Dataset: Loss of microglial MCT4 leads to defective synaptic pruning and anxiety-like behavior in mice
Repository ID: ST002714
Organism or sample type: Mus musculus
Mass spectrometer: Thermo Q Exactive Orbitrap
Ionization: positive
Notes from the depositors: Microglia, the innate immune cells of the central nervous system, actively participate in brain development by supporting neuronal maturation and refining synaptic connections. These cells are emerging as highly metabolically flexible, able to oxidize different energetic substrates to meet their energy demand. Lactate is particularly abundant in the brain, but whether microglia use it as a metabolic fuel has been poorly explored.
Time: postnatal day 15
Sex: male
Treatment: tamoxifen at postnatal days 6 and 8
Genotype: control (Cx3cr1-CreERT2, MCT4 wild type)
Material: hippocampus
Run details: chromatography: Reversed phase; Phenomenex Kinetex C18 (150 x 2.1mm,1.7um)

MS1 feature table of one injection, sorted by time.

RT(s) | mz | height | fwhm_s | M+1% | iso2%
227 | 758.570 | 2.3e5 | 4 | - | -
227 | 734.569 | 2.2e5 | 4 | - | -
227 | 496.340 | 2.1e5 | 7 | - | -
227 | 780.553 | 1.6e5 | 1 | - | -
227 | 88.076 | 1.5e5 | 1 | - | -
227 | 524.372 | 1.3e5 | 2 | - | -
227 | 454.293 | 1.2e5 | 2 | - | -
227 | 354.932 | 1.0e5 | 2 | - | -
227 | 788.615 | 7.4e4 | 2 | - | -
227 | 74.060 | 5.6e5 | 2 | - | -
227 | 501.806 | 3.1e5 | 1 | - | -
227 | 112.967 | 7.5e5 | 3 | - | -
227 | 223.015 | 6.2e5 | 2 | - | -
227 | 219.033 | 5.1e5 | 2 | - | -
227 | 206.014 | 4.5e5 | 2 | - | -
227 | 127.967 | 4.0e5 | 3 | - | -
227 | 172.976 | 3.8e5 | 4 | - | -
227 | 95.973 | 3.4e5 | 3 | - | -
227 | 339.904 | 3.2e5 | 2 | - | -
227 | 221.012 | 2.8e5 | 2 | - | -
227 | 300.528 | 2.6e5 | 3 | - | -
227 | 96.972 | 2.5e5 | 1 | - | -
227 | 165.114 | 2.4e5 | 1 | - | -
227 | 295.636 | 1.8e5 | 3 | - | -
227 | 178.006 | 1.7e5 | 1 | - | -
227 | 421.770 | 1.5e5 | 3 | - | -
228 | 480.721 | 7.5e5 | 3 | 68 | -
228 | 169.006 | 7.1e5 | 4 | - | -
228 | 188.958 | 6.9e5 | 2 | - | -
228 | 505.749 | 6.5e5 | 2 | - | -
228 | 315.941 | 6.4e5 | 2 | - | -
228 | 167.982 | 6.4e5 | 3 | - | -
228 | 105.954 | 6.4e5 | 2 | - | -
228 | 151.036 | 6.4e5 | 5 | - | -
228 | 98.961 | 6.1e5 | 1 | - | -
228 | 134.530 | 6.0e5 | 2 | - | -
228 | 300.920 | 6.0e5 | 3 | - | -
228 | 190.958 | 5.7e5 | 2 | - | -
228 | 178.027 | 5.7e5 | 3 | - | -
228 | 176.144 | 5.4e5 | 3 | - | -
228 | 72.937 | 5.4e5 | 1 | - | -
228 | 415.261 | 5.4e5 | 3 | - | -
228 | 89.011 | 5.3e5 | 3 | - | -
228 | 405.824 | 5.2e5 | 2 | - | -
228 | 563.777 | 5.0e5 | 1 | - | -
228 | 311.946 | 4.8e5 | 2 | - | -
228 | 188.979 | 4.7e5 | 3 | - | -
228 | 358.228 | 4.6e5 | 1 | - | -
228 | 114.558 | 4.4e5 | 4 | - | -
228 | 73.532 | 4.2e5 | 2 | - | -
228 | 154.980 | 4.0e5 | 2 | - | -
228 | 310.162 | 3.9e5 | 4 | - | -
228 | 131.032 | 3.9e5 | 2 | - | -
228 | 298.274 | 3.8e5 | 2 | - | -
228 | 142.959 | 3.7e5 | 3 | - | -
228 | 123.551 | 3.6e5 | 5 | - | -
228 | 242.022 | 3.6e5 | 3 | - | -
228 | 211.004 | 3.5e5 | 3 | - | -
228 | 211.011 | 3.3e5 | 2 | - | -
228 | 142.984 | 3.2e5 | 3 | - | -
228 | 474.846 | 3.2e5 | 2 | - | -
228 | 466.705 | 3.2e5 | 3 | - | -
228 | 148.112 | 3.1e5 | 2 | - | -
228 | 168.994 | 3.0e5 | 3 | - | -
228 | 92.503 | 2.7e5 | 2 | - | -
228 | 456.877 | 2.7e5 | 2 | - | -
228 | 230.248 | 2.7e5 | 2 | - | -
228 | 197.001 | 2.5e5 | 4 | - | -
228 | 167.986 | 2.3e5 | 3 | - | -
228 | 145.981 | 2.1e5 | 5 | - | -
228 | 212.032 | 2.0e5 | 5 | - | -
228 | 493.248 | 2.0e5 | 2 | - | -
228 | 400.342 | 1.9e5 | 4 | - | -
228 | 505.729 | 1.9e5 | 2 | - | -
228 | 169.009 | 1.8e5 | 7 | - | -
228 | 230.005 | 1.6e5 | 2 | - | -
228 | 417.740 | 1.6e5 | 2 | - | -
228 | 553.686 | 1.5e5 | 2 | - | -
228 | 472.734 | 3.9e5 | 2 | - | -
228 | 113.959 | 2.4e5 | 3 | - | -
228 | 69.494 | 1.4e5 | 4 | - | -
228 | 171.006 | 7.3e5 | 5 | - | -
228 | 132.032 | 5.9e5 | 3 | - | -
228 | 420.763 | 5.7e5 | 3 | 53 | -
228 | 99.012 | 5.6e5 | 5 | - | -
228 | 406.747 | 5.4e5 | 4 | 51 | -
228 | 162.472 | 5.1e5 | 3 | - | -
228 | 200.013 | 3.8e5 | 6 | - | -
228 | 230.889 | 3.8e5 | 3 | - | -
228 | 163.491 | 3.7e5 | 5 | - | -
228 | 126.956 | 3.2e5 | 4 | - | -
228 | 142.991 | 3.0e5 | 3 | - | -
228 | 424.777 | 2.9e5 | 3 | 74 | -
228 | 336.909 | 2.9e5 | 3 | - | -
228 | 288.641 | 2.7e5 | 6 | - | -
228 | 100.510 | 2.4e5 | 2 | - | -
228 | 269.921 | 2.3e5 | 3 | - | -
228 | 100.932 | 2.3e5 | 3 | - | -
228 | 69.994 | 2.3e5 | 7 | - | -
228 | 166.487 | 2.2e5 | 3 | - | -
228 | 123.548 | 1.7e5 | 4 | - | -
228 | 115.979 | 1.7e5 | 3 | - | -
228 | 126.542 | 1.6e5 | 2 | - | -
229 | 95.044 | 6.9e5 | 5 | - | -
229 | 90.005 | 6.7e5 | 5 | - | -
229 | 296.146 | 5.8e5 | 3 | 30 | -
229 | 119.523 | 5.4e5 | 4 | - | -
229 | 115.016 | 5.4e5 | 5 | - | -
229 | 94.545 | 5.3e5 | 3 | - | -
229 | 115.964 | 4.8e5 | 3 | - | -
229 | 313.929 | 4.5e5 | 2 | - | -
229 | 106.029 | 4.0e5 | 2 | - | -
229 | 160.984 | 3.9e5 | 6 | - | -
229 | 174.002 | 3.8e5 | 3 | - | -
229 | 117.028 | 3.5e5 | 4 | - | -
229 | 83.517 | 3.2e5 | 4 | - | -
229 | 168.010 | 3.2e5 | 3 | - | -
229 | 392.259 | 3.2e5 | 3 | - | -
229 | 411.740 | 3.1e5 | 4 | - | -
229 | 84.960 | 3.0e5 | 7 | - | -
229 | 159.969 | 2.9e5 | 3 | - | -
229 | 296.971 | 2.9e5 | 4 | - | -
229 | 341.924 | 2.9e5 | 6 | - | -
229 | 234.460 | 2.9e5 | 4 | - | -
229 | 192.977 | 2.9e5 | 5 | - | -
229 | 113.519 | 2.7e5 | 3 | - | -
229 | 82.019 | 2.7e5 | 3 | - | -
229 | 103.532 | 2.4e5 | 3 | - | -
229 | 415.763 | 2.2e5 | 3 | - | -
229 | 398.762 | 1.9e5 | 4 | - | -
229 | 290.610 | 1.8e5 | 3 | - | -
229 | 213.011 | 1.8e5 | 4 | - | -
229 | 187.985 | 1.8e5 | 2 | - | -
229 | 195.025 | 1.6e5 | 3 | - | -
229 | 116.015 | 4.6e5 | 5 | - | -
229 | 401.246 | 2.9e5 | 3 | - | -
229 | 93.504 | 2.3e5 | 4 | - | -
229 | 237.020 | 2.1e5 | 4 | - | -
229 | 89.002 | 2.0e5 | 4 | - | -
229 | 419.755 | 1.9e5 | 4 | - | -
229 | 125.972 | 1.4e5 | 2 | - | -
229 | 299.633 | 5.6e5 | 3 | 39 | -
229 | 400.271 | 5.3e5 | 3 | - | -
229 | 175.492 | 5.2e5 | 5 | - | -
229 | 140.951 | 4.1e5 | 7 | - | -
229 | 137.038 | 2.9e5 | 4 | - | -
229 | 104.532 | 2.8e5 | 4 | - | -
229 | 423.740 | 2.7e5 | 2 | - | -
229 | 194.975 | 2.4e5 | 5 | - | -
229 | 126.990 | 2.2e5 | 2 | - | -
229 | 103.034 | 2.0e5 | 3 | - | -
229 | 197.014 | 1.7e5 | 6 | - | -
229 | 213.946 | 1.5e5 | 3 | - | -
229 | 193.007 | 1.3e5 | 6 | - | -
229 | 395.795 | 1.3e5 | 2 | - | -
229 | 544.340 | 1.2e5 | 4 | - | -
230 | 143.011 | 6.8e5 | 7 | - | -
230 | 123.545 | 4.5e5 | 4 | - | -
230 | 385.754 | 3.4e5 | 4 | - | -
230 | 196.994 | 1.7e5 | 5 | - | -
230 | 277.860 | 1.7e5 | 3 | - | -
230 | 394.743 | 1.5e5 | 4 | - | -
230 | 108.523 | 1.3e5 | 3 | - | -
230 | 316.892 | 2.8e5 | 5 | - | -
230 | 304.911 | 1.7e5 | 3 | - | -
230 | 162.984 | 1.4e5 | 2 | - | -
230 | 80.050 | 1.3e5 | 6 | - | -
231 | 108.023 | 6.9e5 | 9 | - | -
231 | 166.991 | 6.3e5 | 5 | - | -
231 | 302.914 | 6.0e5 | 4 | - | -
231 | 170.961 | 5.6e5 | 4 | - | -
231 | 150.996 | 5.0e5 | 10 | - | -
231 | 190.979 | 4.9e5 | 6 | - | -
231 | 211.988 | 4.5e5 | 4 | - | -
231 | 131.930 | 4.4e5 | 4 | - | -
231 | 217.979 | 3.6e5 | 3 | - | -
231 | 181.048 | 3.3e5 | 7 | - | -
231 | 275.938 | 2.9e5 | 4 | - | -
231 | 192.022 | 2.9e5 | 5 | - | -
231 | 133.993 | 2.6e5 | 5 | - | -
231 | 224.988 | 2.4e5 | 2 | - | -
231 | 311.633 | 2.2e5 | 4 | - | -
231 | 126.005 | 1.8e5 | 4 | - | -
231 | 255.944 | 1.7e5 | 3 | - | -
231 | 288.160 | 1.7e5 | 3 | - | -
231 | 168.484 | 1.4e5 | 3 | - | -
231 | 125.964 | 1.3e5 | 3 | - | -
231 | 129.979 | 1.2e5 | 3 | - | -
231 | 112.023 | 1.2e5 | 3 | - | -
231 | 247.943 | 4.2e5 | 10 | - | -
231 | 124.957 | 3.4e5 | 7 | - | -
231 | 99.011 | 2.8e5 | 6 | - | -
231 | 308.858 | 2.3e5 | 4 | - | -
231 | 161.495 | 2.1e5 | 3 | - | -
231 | 133.927 | 2.1e5 | 2 | - | -
231 | 321.885 | 2.0e5 | 4 | - | -
231 | 524.371 | 1.6e5 | 4 | - | -
231 | 182.962 | 1.3e5 | 8 | - | -
231 | 219.976 | 9.2e4 | 2 | - | -
231 | 151.006 | 3.3e5 | 13 | - | -
